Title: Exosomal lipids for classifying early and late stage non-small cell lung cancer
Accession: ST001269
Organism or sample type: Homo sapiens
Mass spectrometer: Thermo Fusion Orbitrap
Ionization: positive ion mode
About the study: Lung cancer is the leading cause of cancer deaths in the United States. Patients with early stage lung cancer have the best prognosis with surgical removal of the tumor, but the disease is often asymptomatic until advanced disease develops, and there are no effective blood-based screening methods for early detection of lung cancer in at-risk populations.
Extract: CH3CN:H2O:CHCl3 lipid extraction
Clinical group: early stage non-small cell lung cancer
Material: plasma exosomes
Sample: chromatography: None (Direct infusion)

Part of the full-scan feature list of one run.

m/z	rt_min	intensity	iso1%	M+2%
415.254	1.85	7.2e4	-	-
608.877	1.85	6.1e4	-	-
674.593	1.85	5.1e4	-	-
446.123	1.85	4.8e4	-	-
883.772	1.94	9.5e4	50	-
909.788	1.94	7.3e4	56	-
1217.831	1.94	5.8e4	-	-
540.889	1.94	5.6e4	-	-
1000.788	2.03	7.3e4	-	-
188.128	2.03	6.3e4	-	-
928.833	2.03	4.8e4	-	-
700.484	2.03	4.5e4	-	-
396.456	2.03	4.5e4	-	-
898.786	2.12	6.4e5	-	-
824.770	2.12	2.5e5	-	-
907.772	2.12	1.6e5	-	-
852.713	2.12	5.8e4	-	-
332.316	2.12	5.7e4	-	-
902.830	2.12	4.9e4	-	-
203.107	2.12	4.9e4	-	-
328.357	2.12	4.9e4	-	-
302.269	2.12	4.8e4	-	-
664.603	2.12	4.0e4	-	-
360.238	2.12	4.0e4	-	-
772.585	2.12	3.9e4	-	-
848.770	2.21	7.4e5	-	-
822.755	2.21	3.9e5	-	-
411.431	2.21	1.0e5	-	-
812.617	2.21	7.8e4	62	-
272.258	2.21	7.8e4	-	-
569.456	2.21	6.1e4	-	-
235.180	2.21	6.1e4	-	-
790.692	2.21	5.9e4	-	-
776.599	2.21	4.9e4	-	-
410.472	2.21	4.7e4	-	-
229.272	2.21	4.7e4	-	-
640.603	2.21	4.6e4	-	-
608.473	2.21	4.2e4	-	-
744.554	2.21	4.1e4	-	-
837.774	2.21	4.1e4	-	-
195.102	2.30	2.3e6	11	-
244.263	2.30	1.2e6	14	-
316.321	2.30	5.6e5	-	-
272.295	2.30	3.9e5	17	-
736.543	2.30	2.7e5	48	-
516.302	2.30	2.3e5	-	-
604.354	2.30	2.0e5	32	-
648.380	2.30	1.4e5	-	-
304.285	2.30	1.3e5	-	-
217.084	2.30	1.3e5	-	-
236.209	2.30	1.2e5	-	-
303.193	2.30	1.2e5	-	-
583.470	2.30	1.0e5	-	-
548.504	2.30	8.1e4	-	-
193.159	2.30	7.8e4	-	-
300.290	2.30	6.7e4	-	-
1217.821	2.30	6.6e4	-	-
388.342	2.30	6.4e4	-	-
924.801	2.30	5.8e4	-	-
203.143	2.30	5.7e4	-	-
922.786	2.30	5.5e4	-	-
205.159	2.30	5.3e4	-	-
386.238	2.30	5.3e4	-	-
890.817	2.30	5.2e4	-	-
895.758	2.30	5.2e4	-	-
564.447	2.30	5.1e4	-	-
271.274	2.30	4.9e4	-	-
739.650	2.30	4.8e4	-	-
609.389	2.30	4.5e4	-	-
930.849	2.30	4.5e4	-	-
256.263	2.30	4.4e4	-	-
271.319	2.30	4.4e4	-	-
193.122	2.39	2.3e6	12	-
219.174	2.39	2.0e6	14	-
221.154	2.39	1.4e6	12	-
529.462	2.39	5.0e5	39	-
209.117	2.39	5.0e5	-	-
249.185	2.39	4.4e5	-	-
255.159	2.39	3.8e5	-	-
300.202	2.39	3.5e5	14	-
277.216	2.39	2.7e5	-	-
179.107	2.39	2.7e5	-	-
331.224	2.39	2.5e5	-	-
283.190	2.39	2.4e5	-	-
223.133	2.39	2.2e5	-	-
239.128	2.39	2.1e5	-	-
692.480	2.39	1.9e5	50	-
694.496	2.39	1.9e5	39	-
271.154	2.39	1.9e5	-	-
333.204	2.39	1.9e5	-	-
225.112	2.39	1.8e5	-	-
269.138	2.39	1.7e5	-	-
369.384	2.39	1.4e5	-	-
237.149	2.39	1.3e5	-	-
253.180	2.39	1.3e5	-	-
251.164	2.39	1.2e5	-	-
578.514	2.39	1.2e5	43	-
267.159	2.39	1.2e5	-	-
191.107	2.39	1.2e5	-	-
265.180	2.39	1.2e5	-	-
313.201	2.39	1.2e5	-	-
285.170	2.39	1.1e5	-	-
267.195	2.39	1.1e5	-	-
281.211	2.39	1.1e5	-	-
311.222	2.39	1.1e5	-	-
269.175	2.39	1.1e5	-	-
295.190	2.39	9.3e4	-	-
253.143	2.39	8.9e4	-	-
279.196	2.39	8.6e4	-	-
473.399	2.39	8.0e4	-	-
233.154	2.39	8.0e4	-	-
430.265	2.39	8.0e4	-	-
197.117	2.39	7.7e4	-	-
225.149	2.39	7.5e4	-	-
275.162	2.39	7.3e4	-	-
279.232	2.39	7.3e4	-	-
325.201	2.39	6.9e4	-	-
281.175	2.39	6.6e4	-	-
474.291	2.39	6.6e4	-	-
561.331	2.39	6.6e4	-	-
291.195	2.39	6.4e4	-	-
227.128	2.39	6.4e4	-	-
223.096	2.39	6.1e4	-	-
346.295	2.39	6.0e4	-	-
518.317	2.39	5.7e4	-	-
384.223	2.39	5.7e4	-	-
258.170	2.39	5.6e4	-	-
317.209	2.39	5.6e4	-	-
211.133	2.39	4.8e4	-	-
606.546	2.39	4.6e4	-	-
204.093	2.67	8.8e3	16	-
205.101	2.67	2.6e3	21	-
215.073	2.67	1.7e3	-	-
202.075	2.67	1.1e3	-	-
206.109	2.67	6.7e2	-	-
205.088	2.67	4.6e2	-	-
202.079	2.77	1.8e3	-	-
202.073	2.77	6.9e2	-	-
202.072	2.77	3.7e2	-	-
203.085	2.87	1.4e5	-	-
189.070	2.87	3.8e3	17	-
219.080	2.87	6.8e2	-	-
216.081	2.87	6.3e2	-	-
178.078	2.87	5.0e2	-	-
201.077	2.87	3.0e2	-	-
201.969	2.87	2.2e2	-	-
202.079	2.96	3.5e3	-	-
202.081	2.96	8.2e2	-	-
647.459	3.35	1.4e6	45	10
285.334	3.35	7.8e4	-	-
548.504	3.44	6.2e5	41	-
553.459	3.44	1.4e5	42	-
257.247	3.44	9.0e4	-	-
669.441	3.44	7.0e4	-	-
767.535	3.44	6.6e4	-	-
909.787	3.44	6.4e4	-	-
930.848	3.44	5.7e4	-	-
731.741	3.44	4.9e4	-	-
372.105	3.44	4.8e4	-	-
575.717	3.44	4.6e4	-	-
739.650	3.44	4.5e4	-	-
194.147	3.44	4.4e4	-	-
907.764	3.44	4.4e4	-	-
414.321	3.44	4.3e4	-	-
695.499	3.44	3.9e4	-	-
376.319	3.44	3.7e4	-	-
826.777	3.44	3.4e4	-	-
235.206	3.53	8.4e5	13	-
905.757	3.53	2.4e5	-	-
907.772	3.53	1.7e5	-	-
228.121	3.53	8.7e4	-	-
269.138	3.53	7.2e4	-	-
333.204	3.53	6.8e4	-	-
875.710	3.53	5.4e4	-	-
356.069	3.53	5.1e4	-	-
413.266	3.53	4.9e4	-	-
849.694	3.53	4.5e4	-	-
685.415	3.53	4.5e4	-	-
634.418	3.53	4.5e4	117	-
441.298	3.53	4.5e4	-	-
381.298	3.53	3.9e4	-	-
848.770	3.62	7.3e5	-	-
221.154	3.62	6.7e5	13	-
898.786	3.62	6.5e5	-	-
822.754	3.62	3.5e5	-	-
331.224	3.62	1.3e5	-	-
299.185	3.62	8.3e4	-	-
812.616	3.62	8.1e4	-	-
191.107	3.62	7.8e4	-	-
303.193	3.62	7.8e4	-	-
217.195	3.62	7.5e4	-	-
265.180	3.62	6.9e4	-	-
235.180	3.62	6.3e4	-	-
285.170	3.62	5.8e4	-	-
312.362	3.62	5.7e4	-	-
932.864	3.62	5.7e4	-	-
926.817	3.62	5.5e4	-	-
277.128	3.62	5.3e4	-	-
315.309	3.62	5.2e4	-	-
200.201	3.62	4.9e4	-	-
